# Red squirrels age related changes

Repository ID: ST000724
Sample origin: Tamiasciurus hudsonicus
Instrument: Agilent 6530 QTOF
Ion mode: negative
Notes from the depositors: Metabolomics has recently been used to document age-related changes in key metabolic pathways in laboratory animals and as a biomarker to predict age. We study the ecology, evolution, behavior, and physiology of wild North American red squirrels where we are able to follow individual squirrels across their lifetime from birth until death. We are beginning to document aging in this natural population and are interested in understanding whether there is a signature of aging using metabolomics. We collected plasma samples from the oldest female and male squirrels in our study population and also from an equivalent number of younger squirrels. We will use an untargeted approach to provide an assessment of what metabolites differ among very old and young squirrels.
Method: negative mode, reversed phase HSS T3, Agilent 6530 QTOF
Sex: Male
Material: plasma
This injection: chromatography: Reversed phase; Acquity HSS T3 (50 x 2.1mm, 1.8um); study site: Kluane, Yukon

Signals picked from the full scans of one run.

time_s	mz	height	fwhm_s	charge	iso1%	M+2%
1373	363.211	1.5e3	2	-	-	-
1373	656.400	1.5e3	7	-	-	-
1374	873.639	8.0e3	3	-	-	-
1374	613.401	7.7e3	5	1	42	50
1374	644.405	6.0e3	4	1	54	32
1374	397.234	4.5e3	3	1	39	-
1374	875.639	4.3e3	3	-	-	-
1374	155.071	3.3e3	4	-	-	-
1374	791.527	2.7e3	3	-	-	-
1374	702.435	2.4e3	7	-	-	-
1374	785.485	1.9e3	16	-	-	-
1374	789.521	1.6e3	3	-	-	-
1374	459.345	1.5e3	3	-	-	-
1374	921.734	4.1e3	4	-	-	-
1374	786.488	3.9e3	15	-	-	-
1374	437.331	3.0e3	4	-	-	-
1374	608.393	2.5e3	7	-	-	-
1374	405.168	2.1e3	4	-	-	-
1374	599.364	1.7e3	5	-	-	-
1375	711.503	6.0e3	4	-	-	-
1375	808.516	3.0e3	5	-	-	-
1375	701.471	2.8e3	7	-	-	-
1375	408.320	2.7e3	6	-	-	-
1375	905.582	2.3e3	3	-	-	-
1375	822.506	1.8e3	7	-	-	-
1375	919.715	1.7e3	4	-	-	-
1375	896.582	9.0e3	4	-	-	-
1375	948.578	7.2e3	4	1	51	-
1375	403.165	4.3e3	5	-	-	-
1375	829.510	4.0e3	16	-	-	-
1375	938.564	2.2e3	6	-	-	-
1375	889.569	1.8e3	22	-	-	-
1376	734.459	7.2e3	4	1	50	-
1376	920.582	7.1e3	5	1	45	-
1376	892.575	7.0e3	7	-	-	-
1376	916.557	6.1e3	18	1	51	-
1376	924.560	2.3e3	5	-	-	-
1376	966.556	1.9e3	3	-	-	-
1376	964.572	1.7e3	3	-	-	-
1376	952.568	1.7e3	4	-	-	-
1376	942.560	1.7e3	18	-	-	-
1376	664.435	5.9e3	2	-	-	-
1376	898.549	5.2e3	7	1	57	-
1376	908.562	3.2e3	14	1	59	-
1376	895.569	2.6e3	10	-	-	-
1376	926.553	2.5e3	3	-	-	-
1376	820.531	2.4e3	7	1	59	-
1376	620.405	1.6e3	5	-	-	-
1377	860.544	5.7e3	8	-	-	-
1377	852.528	3.0e3	11	-	-	-
1377	947.748	2.9e3	3	-	-	-
1377	828.506	7.2e3	17	-	-	-
1377	461.319	3.2e3	5	-	-	-
1377	945.734	3.1e3	3	1	64	-
1377	845.522	2.8e3	4	-	-	-
1377	748.461	2.7e3	2	-	-	-
1377	806.524	2.4e3	7	-	-	-
1377	715.451	2.2e3	3	-	-	-
1377	899.670	1.9e3	5	-	-	-
1377	710.475	1.9e3	8	-	-	-
1377	134.865	1.7e3	9	-	-	-
1377	843.517	1.7e3	10	-	-	-
1377	396.199	1.6e3	6	-	-	-
1377	805.559	1.5e3	3	-	-	-
1377	493.361	1.5e3	11	-	-	-
1377	702.447	1.5e3	4	-	-	-
1378	704.435	9.3e3	4	1	59	24
1378	653.473	8.5e3	3	1	44	-
1378	400.149	8.4e3	3	1	37	38
1378	468.183	7.3e3	5	1	35	-
1378	790.520	7.3e3	5	1	50	-
1378	810.492	6.7e3	8	1	54	-
1378	393.288	5.8e3	7	-	-	-
1378	417.223	5.4e3	4	-	-	-
1378	595.347	4.8e3	4	-	-	-
1378	889.722	4.8e3	3	-	-	-
1378	863.554	4.6e3	23	-	-	-
1378	843.637	4.3e3	3	1	69	-
1378	613.520	4.1e3	3	1	46	57
1378	770.492	3.9e3	9	1	53	-
1378	337.152	3.4e3	11	-	-	-
1378	883.701	3.3e3	3	1	62	-
1378	941.690	3.2e3	4	1	53	-
1378	305.179	3.0e3	4	-	-	-
1378	688.460	2.9e3	3	1	59	-
1378	319.158	2.7e3	3	-	-	-
1378	662.428	2.6e3	4	-	-	-
1378	473.362	2.6e3	3	-	-	-
1378	694.443	2.6e3	4	-	-	-
1378	179.056	2.4e3	6	-	-	-
1378	411.347	2.4e3	4	-	-	-
1378	444.176	2.4e3	4	-	-	-
1378	827.501	2.3e3	13	-	-	-
1378	677.469	2.3e3	5	-	-	-
1378	644.431	2.2e3	3	-	-	-
1378	423.347	2.2e3	7	-	-	-
1378	680.446	2.2e3	6	-	-	-
1378	471.347	2.2e3	5	-	-	-
1378	721.464	2.0e3	5	-	-	-
1378	134.891	1.9e3	3	-	-	-
1378	657.407	1.8e3	4	-	-	-
1378	802.506	1.8e3	5	1	69	-
1378	458.159	1.8e3	3	-	-	-
1378	969.671	1.7e3	3	-	-	-
1378	684.423	1.7e3	3	-	-	-
1378	588.369	1.7e3	5	-	-	-
1378	759.479	1.5e3	10	-	-	-
1378	819.536	1.5e3	6	-	-	-
1378	994.724	3.9e3	5	1	75	36
1378	591.459	3.3e3	5	1	38	-
1378	940.680	3.2e3	4	-	-	-
1378	605.379	3.2e3	4	1	49	-
1378	758.466	3.0e3	7	-	-	-
1378	589.446	2.8e3	4	-	-	-
1378	727.605	2.6e3	5	1	65	-
1378	663.435	2.6e3	4	-	-	-
1378	825.507	2.3e3	3	-	-	-
1378	943.713	2.2e3	4	1	75	-
1378	403.305	2.1e3	2	-	-	-
1378	800.507	2.0e3	8	-	-	-
1378	670.417	2.0e3	6	1	58	44
1378	762.489	1.8e3	10	-	-	-
1378	452.209	1.6e3	6	-	-	-
1378	774.520	1.6e3	5	-	-	-
1378	952.678	1.5e3	2	-	-	-
1379	676.461	2.6e3	5	-	-	-
1379	411.200	2.3e3	5	-	-	-
1379	417.333	2.0e3	3	-	-	-
1379	755.521	1.5e3	4	-	-	-
1379	768.482	4.7e3	5	1	45	-
1379	727.610	2.6e3	5	1	66	-
1379	664.423	2.3e3	2	-	-	-
1379	923.748	2.0e3	4	-	-	-
1380	331.264	8.0e3	3	-	-	-
1380	586.366	1.9e3	2	-	-	-
1380	892.559	6.5e3	14	1	58	-
1380	776.540	4.0e3	4	-	-	-
1380	748.469	3.1e3	3	-	-	-
1380	678.454	2.9e3	7	-	-	-
1380	837.527	2.2e3	5	-	-	-
1380	431.179	2.0e3	5	1	33	-
1380	749.482	1.6e3	8	-	-	-
1381	894.572	5.2e3	8	-	-	-
1381	429.182	4.6e3	5	-	-	-
1381	924.548	3.4e3	9	1	52	-
1381	531.346	3.4e3	4	1	37	-
1381	687.503	2.5e3	4	-	-	-
1381	841.526	2.1e3	6	-	-	-
1381	949.766	1.9e3	3	1	65	-
1381	541.374	1.8e3	4	-	-	-
1381	760.479	5.6e3	4	1	48	-
1381	888.553	3.7e3	11	-	-	-
1381	866.549	3.5e3	15	-	-	-
1381	867.540	1.7e3	3	-	-	-
1382	451.345	7.3e3	4	1	32	15
1382	410.177	4.6e3	3	-	-	-
1382	928.566	3.2e3	3	-	-	-
1382	788.512	2.9e3	16	-	-	-
1382	932.562	2.4e3	11	-	-	-
1382	944.557	2.0e3	13	1	56	-
1382	555.384	1.4e3	4	-	-	-
1382	968.552	1.4e3	7	-	-	-
1382	906.598	6.4e3	6	1	55	-
1382	622.410	2.6e3	3	-	-	-
1382	970.553	2.2e3	15	-	-	-
1382	555.390	1.6e3	4	-	-	-
1383	443.292	5.6e3	3	1	24	32
1383	601.452	3.2e3	4	-	-	-
1383	914.545	2.7e3	22	1	54	-
1383	442.202	8.0e3	3	1	36	-
1383	337.235	6.8e3	3	1	22	-
1383	772.502	5.1e3	5	-	-	-
1383	910.590	4.5e3	7	1	47	-
1383	615.537	4.5e3	3	1	46	-
1383	707.475	3.4e3	14	-	-	-
1383	601.447	3.4e3	5	-	-	-
1383	398.179	2.9e3	4	1	39	-
1383	417.182	2.7e3	3	-	-	-
1383	456.193	2.6e3	2	-	-	-
1383	679.458	2.1e3	7	-	-	-
1383	623.425	1.9e3	4	-	-	-
1383	315.252	1.8e3	3	-	-	-
1383	685.482	1.5e3	5	-	-	-
1384	774.516	3.8e3	6	-	-	-
1384	703.488	3.5e3	7	-	-	-
1384	705.474	3.0e3	4	1	49	-
1384	704.479	2.7e3	4	-	-	-
1384	746.492	2.1e3	8	1	59	-
1384	794.506	1.7e3	18	-	-	-
1384	752.474	1.5e3	7	1	61	-
1384	457.195	1.5e3	4	-	-	-
1384	375.252	6.9e3	3	1	26	-
1384	883.555	2.9e3	15	-	-	-
1384	653.553	2.6e3	3	1	50	-
1384	455.199	2.5e3	3	-	-	-
1384	799.520	2.0e3	4	-	-	-
1385	778.559	4.4e3	4	1	51	-
1385	896.602	3.4e3	7	-	-	-
1385	911.586	2.0e3	11	-	-	-
1385	494.199	1.8e3	3	-	-	-
